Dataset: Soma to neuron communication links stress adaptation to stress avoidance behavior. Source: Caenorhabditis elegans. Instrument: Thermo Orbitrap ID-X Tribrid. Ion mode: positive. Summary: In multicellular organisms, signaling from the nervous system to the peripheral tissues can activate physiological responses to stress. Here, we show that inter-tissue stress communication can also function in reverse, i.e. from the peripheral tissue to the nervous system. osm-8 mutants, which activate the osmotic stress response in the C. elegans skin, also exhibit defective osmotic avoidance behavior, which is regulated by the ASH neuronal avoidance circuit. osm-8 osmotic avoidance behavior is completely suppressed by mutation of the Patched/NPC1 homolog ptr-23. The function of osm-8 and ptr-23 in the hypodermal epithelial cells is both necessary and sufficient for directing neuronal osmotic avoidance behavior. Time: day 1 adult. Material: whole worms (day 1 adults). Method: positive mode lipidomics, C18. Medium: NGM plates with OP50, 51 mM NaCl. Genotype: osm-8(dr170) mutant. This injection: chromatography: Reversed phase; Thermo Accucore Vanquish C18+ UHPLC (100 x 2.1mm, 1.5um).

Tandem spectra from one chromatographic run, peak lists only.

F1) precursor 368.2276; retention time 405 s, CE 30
51.3143	78.03
55.1743	85.79
64.7388	82.32
142.0780	82.28
275.4226	100.00
291.3128	91.75

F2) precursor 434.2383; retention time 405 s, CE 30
59.0603	31.30
74.0964	51.17
81.9862	28.03
88.1120	100.00
101.0601	31.47

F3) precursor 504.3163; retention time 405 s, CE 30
59.0604	45.46
88.1118	100.00
102.1275	35.06
114.8646	34.72
211.2536	35.89

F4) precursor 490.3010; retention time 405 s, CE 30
59.0603	29.37
88.1121	100.00
108.0945	26.42
139.0762	27.42

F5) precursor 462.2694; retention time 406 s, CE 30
59.0602	44.68
88.1121	100.00
97.0648	64.45
99.0442	42.94
101.0602	40.45
102.1279	92.68
159.0653	57.57
379.4024	36.33

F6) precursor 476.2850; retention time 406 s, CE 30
59.0603	74.51
88.1119	100.00
95.0851	43.77
102.1278	45.92
123.0794	41.55
253.8463	42.21

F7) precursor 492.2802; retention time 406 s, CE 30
87.1092	35.96
88.1121	67.24
91.0727	42.21
102.1276	100.00
232.9764	37.30
236.9585	36.89

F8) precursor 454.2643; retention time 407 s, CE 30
64.3733	86.47
72.5264	100.00
88.6501	87.21
109.7908	83.45
123.2817	78.66
172.6126	79.98
176.8262	84.67
177.3573	81.25
280.2655	89.60
328.5061	94.73

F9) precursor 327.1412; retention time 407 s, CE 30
77.9223	82.52
107.0551	96.68
179.2228	86.28
195.9645	100.00
197.0776	98.68

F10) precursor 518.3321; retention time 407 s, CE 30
59.0603	48.12
88.1122	100.00
156.0704	39.31
196.0541	39.62
258.3046	40.92
267.8838	34.81
429.0826	40.01

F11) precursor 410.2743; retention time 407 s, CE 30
75.3538	94.48
89.7116	91.80
95.0856	100.00

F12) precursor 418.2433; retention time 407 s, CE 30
59.0602	70.17
74.0964	69.14
88.1115	100.00
99.0444	51.32
123.0796	46.53
200.2329	43.70
407.6973	56.98

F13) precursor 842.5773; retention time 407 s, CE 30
97.0013	11.56
184.0732	100.00
341.9550	12.01
344.1055	11.17
432.2992	11.96
659.4669	33.42
783.4619	21.75

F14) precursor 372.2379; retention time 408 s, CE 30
59.0604	36.52
88.1120	100.00
102.1277	22.44

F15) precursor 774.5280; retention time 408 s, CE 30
86.0966	6.65
87.0420	5.64
184.0731	100.00
293.2108	22.17
489.0134	6.26
591.4410	6.56
633.5104	32.25

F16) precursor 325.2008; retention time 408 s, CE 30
50.8698	100.00
65.1100	91.42
73.0125	87.99
169.0863	99.83

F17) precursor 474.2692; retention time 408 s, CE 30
79.3632	31.08
88.1122	100.00
98.2240	27.47
99.6078	27.86
101.2547	25.37
102.1272	28.10
131.9860	28.25
157.2170	27.32
236.5397	25.93

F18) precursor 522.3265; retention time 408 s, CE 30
59.0605	68.70
88.0437	50.39
88.1117	100.00
102.1275	52.98
305.7623	49.76
314.3543	55.66
393.1624	50.54
410.0288	49.95
422.4798	50.93

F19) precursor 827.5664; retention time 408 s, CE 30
124.9997	2.41
184.0732	100.00
185.0765	10.78
219.1749	3.22

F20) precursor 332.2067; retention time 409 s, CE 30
69.0221	35.55
88.1123	100.00
101.0603	46.85
169.0858	54.15

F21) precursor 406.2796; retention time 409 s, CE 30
84.8735	32.06
88.1118	100.00
111.0405	27.86
123.0814	26.27

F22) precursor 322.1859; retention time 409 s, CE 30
54.4354	83.89
145.8731	90.92
176.3943	85.01
212.9466	85.79
217.5771	93.55
283.7482	100.00

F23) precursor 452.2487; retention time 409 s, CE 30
75.0302	60.94
89.0596	100.00
107.8828	64.94
117.8777	64.45
133.0854	75.59
181.7856	63.67
240.7731	63.53
450.2357	59.81

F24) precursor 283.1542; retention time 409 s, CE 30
60.6806	71.23
82.7405	74.61
102.5350	72.80
139.3194	74.38
175.2533	100.00

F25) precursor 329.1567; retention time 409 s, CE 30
51.0231	67.38
67.7908	60.01
117.5532	64.60
182.7630	64.06
228.5827	56.20
251.5267	69.82
259.4805	68.07
329.1570	100.00

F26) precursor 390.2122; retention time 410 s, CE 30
71.0860	10.06
88.1121	24.99
142.8128	8.03
149.0231	100.00
167.0337	14.40

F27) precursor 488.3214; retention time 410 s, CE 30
59.0603	76.71
88.1120	100.00
214.8458	40.62
242.1288	29.98
405.7705	34.96
420.3923	34.55

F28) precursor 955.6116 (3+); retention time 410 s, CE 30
202.1076	32.69
216.1227	72.45
284.1858	18.51
285.1829	26.84
485.2887	26.07
533.3314	14.58
567.3650	17.99
568.3660	19.53
768.4647	15.19
790.1716	17.37
855.8785	13.83
884.5739	26.41
955.6122	100.00
1051.6500	13.71
1284.8234	14.53
1285.3153	16.11
1342.3281	20.59
1434.9282	14.92

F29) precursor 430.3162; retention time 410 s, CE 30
59.0604	27.29
65.9169	25.85
88.1120	100.00
102.1281	29.61

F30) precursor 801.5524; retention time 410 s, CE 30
86.0962	3.82
184.0733	100.00
219.1742	88.04
220.1774	3.09

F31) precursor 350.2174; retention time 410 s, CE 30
59.4256	87.35
60.2551	84.28
78.4600	84.28
99.0443	97.51
102.4081	81.54
140.6899	89.31
237.5430	100.00

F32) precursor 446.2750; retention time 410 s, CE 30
61.9316	19.14
88.1120	100.00
102.1277	24.99
396.7059	22.44

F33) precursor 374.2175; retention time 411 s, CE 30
57.9120	38.28
64.0104	47.34
74.0960	58.98
88.1119	100.00
105.8723	42.29
315.7031	43.29

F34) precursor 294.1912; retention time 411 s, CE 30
101.9343	90.67
111.8907	85.60
264.1464	100.00
267.1107	93.55

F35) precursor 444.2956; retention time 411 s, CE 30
59.0603	37.28
59.0739	32.89
88.1119	100.00
218.8526	33.59
263.1727	38.72
379.1363	34.40

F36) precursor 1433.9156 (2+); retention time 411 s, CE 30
202.1083	7.36
216.1236	13.43
285.1827	12.21
298.2009	12.11
367.2605	7.29
368.2607	5.60
385.2704	9.13
485.2908	6.19
499.3034	5.08
568.3638	5.56
768.4572	5.45
943.1299	5.63
1133.6772	4.71
1326.3635	7.51
1433.9222	100.00
2003.2648	5.75
2285.4817	5.41
2286.4021	6.35

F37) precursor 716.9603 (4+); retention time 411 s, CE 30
202.1069	38.45
216.1233	46.43
284.1838	14.38
325.7252	16.34
334.7298	33.21
375.7668	14.01
426.2725	18.41
476.3168	24.43
476.8177	16.51
485.2840	25.57
533.3284	29.02
567.3687	15.28
601.0620	18.79
663.6837	25.69
663.9296	20.96
716.9632	100.00
768.4613	16.46
2393.6069	14.30

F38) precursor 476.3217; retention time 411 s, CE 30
59.0602	87.99
88.1120	100.00
95.0182	54.59
382.3125	49.63

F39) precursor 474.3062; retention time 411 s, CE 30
59.0604	44.31
83.8975	28.37
88.1119	100.00
111.8397	28.96
131.8685	27.71

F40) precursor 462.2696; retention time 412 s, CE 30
59.0604	57.08
88.1119	100.00
102.1274	60.21
115.0751	40.36
122.8883	35.82
159.0655	73.63
197.0513	35.03
216.2184	41.82

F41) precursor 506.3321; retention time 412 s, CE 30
88.1116	100.00
91.4248	18.18
117.7940	25.95
137.9328	20.31
161.4146	20.89
461.2578	21.00

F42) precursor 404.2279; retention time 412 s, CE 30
88.1117	100.00
99.0441	24.87
129.1028	18.71
169.0863	20.40

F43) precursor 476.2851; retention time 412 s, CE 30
59.0603	79.69
61.9754	39.53
74.0966	44.48
88.1120	100.00
102.1277	52.88
144.0012	42.53
156.1092	40.09
233.9079	33.67
316.3858	35.77

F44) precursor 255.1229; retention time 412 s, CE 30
109.1008	97.31
123.0807	100.00
158.0887	77.93
255.1205	86.67

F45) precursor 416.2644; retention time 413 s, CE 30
59.0603	52.34
87.9993	25.76
88.1121	100.00
102.1278	37.79
120.0882	32.18

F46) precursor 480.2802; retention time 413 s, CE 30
51.2944	54.10
51.5162	53.17
69.3945	58.54
88.1120	100.00
111.8897	55.91
403.2148	60.89

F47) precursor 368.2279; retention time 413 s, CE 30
139.1314	98.63
169.8320	100.00
247.8360	95.36
296.3030	92.29

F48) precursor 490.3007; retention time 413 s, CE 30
53.3978	22.56
59.0603	38.60
88.1119	100.00
157.5798	24.40
227.9240	19.79

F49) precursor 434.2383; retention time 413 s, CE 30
88.1122	100.00
155.0176	39.50
267.8414	30.88
341.9178	30.64

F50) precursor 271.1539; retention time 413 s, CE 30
83.5434	100.00

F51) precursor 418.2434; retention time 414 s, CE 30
59.0603	28.39
74.0964	42.92
87.0441	33.11
88.1121	100.00
229.9335	28.42

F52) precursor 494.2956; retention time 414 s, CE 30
58.4482	100.00
59.0603	99.41
109.6046	91.85
114.4649	87.70
206.6381	76.86

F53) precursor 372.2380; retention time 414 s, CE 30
57.0565	16.93
79.2045	18.85
88.1118	100.00
103.8844	18.46
107.8304	16.97
151.4704	18.43
156.6382	18.53
202.3479	17.42

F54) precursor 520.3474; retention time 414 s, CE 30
59.8620	40.99
88.1121	100.00
92.2115	41.26
96.4303	36.87
99.0439	50.00
102.1277	44.63
165.4084	37.65

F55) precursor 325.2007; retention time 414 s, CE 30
52.1854	58.79
121.1013	65.92
121.4582	54.05
123.0807	100.00

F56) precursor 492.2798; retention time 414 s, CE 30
59.0603	95.56
75.9104	44.85
88.1121	69.34
97.0642	40.48
102.1278	100.00
182.0280	41.43

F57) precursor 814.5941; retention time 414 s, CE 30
86.0962	3.60
124.9994	2.46
184.0732	100.00

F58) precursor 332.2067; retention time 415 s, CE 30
76.6982	61.38
88.1120	100.00
123.3438	59.42
127.5703	57.23
169.0863	77.59

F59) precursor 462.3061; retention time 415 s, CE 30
88.1120	100.00
102.1274	86.13
103.0368	41.60
233.0624	40.62
258.9661	38.75

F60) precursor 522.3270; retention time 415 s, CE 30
88.1119	100.00
90.9857	51.07
97.0641	70.46
185.9914	55.08

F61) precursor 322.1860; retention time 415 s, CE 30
83.3047	88.96
194.0751	100.00
204.3992	77.83
222.1578	81.40
241.0529	94.97

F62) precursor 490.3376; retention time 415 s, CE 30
59.0602	68.36
74.0962	46.26
76.0032	33.18
88.1120	100.00
97.0651	42.19
123.0805	49.98
175.1971	34.69
219.1716	32.74
266.8112	40.19
408.9677	36.99
458.8441	35.11

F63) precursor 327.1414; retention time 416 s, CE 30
56.8727	94.04
66.1134	100.00
69.1669	93.16
73.0449	96.34
124.7517	98.97
160.3653	90.87
295.1640	96.58

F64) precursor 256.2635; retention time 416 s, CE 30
52.9869	14.54
68.0247	12.38
166.8766	14.09
175.0100	13.61
193.1214	15.89
217.0710	13.42
256.2630	100.00

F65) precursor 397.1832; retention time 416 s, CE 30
80.0586	84.42
100.6973	79.44
101.4800	80.81
112.1805	97.41
123.0798	95.26
162.5011	100.00

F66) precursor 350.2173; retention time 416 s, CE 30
58.3514	43.41
80.7239	49.19
95.0847	53.81
99.0445	100.00
167.8681	57.67
283.5372	49.39

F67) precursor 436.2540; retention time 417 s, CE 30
88.1120	15.94
92.0324	10.60
94.8607	9.46
130.9881	10.23
149.0231	100.00
167.0341	22.20
171.9353	11.96
174.9548	10.22
383.3560	11.00
422.7949	10.33

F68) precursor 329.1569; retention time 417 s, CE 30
57.2468	64.79
170.3638	70.61
267.4954	81.25
329.1584	100.00

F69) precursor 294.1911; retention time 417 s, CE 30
70.7323	75.00
101.2034	100.00
114.7943	80.03
253.7654	88.53

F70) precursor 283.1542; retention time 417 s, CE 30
89.8972	59.69
104.9922	100.00
124.8895	75.09

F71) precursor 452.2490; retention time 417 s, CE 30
88.1119	76.61
89.0599	100.00
133.0860	96.58
292.9168	57.13
333.0678	61.43
358.8788	60.16

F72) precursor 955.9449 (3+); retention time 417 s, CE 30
202.1077	18.32
216.1233	30.79
242.5260	7.66
252.1375	7.71
299.6398	8.59
367.2589	10.61
428.3150	7.26
485.2849	16.58
584.1604	8.84
768.4671	9.09
955.9477	100.00
1051.6132	11.27
1200.2290	9.99
1747.8552	8.58
1879.2887	8.39

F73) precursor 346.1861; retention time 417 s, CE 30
51.7167	74.85
53.7799	72.71
64.3172	84.23
65.8124	75.63
75.2712	69.43
87.7569	76.17
88.1123	100.00
105.4105	93.41
123.0798	86.13
159.5138	72.56

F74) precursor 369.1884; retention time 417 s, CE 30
61.5358	60.89
171.6985	62.30
188.2997	44.65
209.0770	100.00
239.4477	50.15
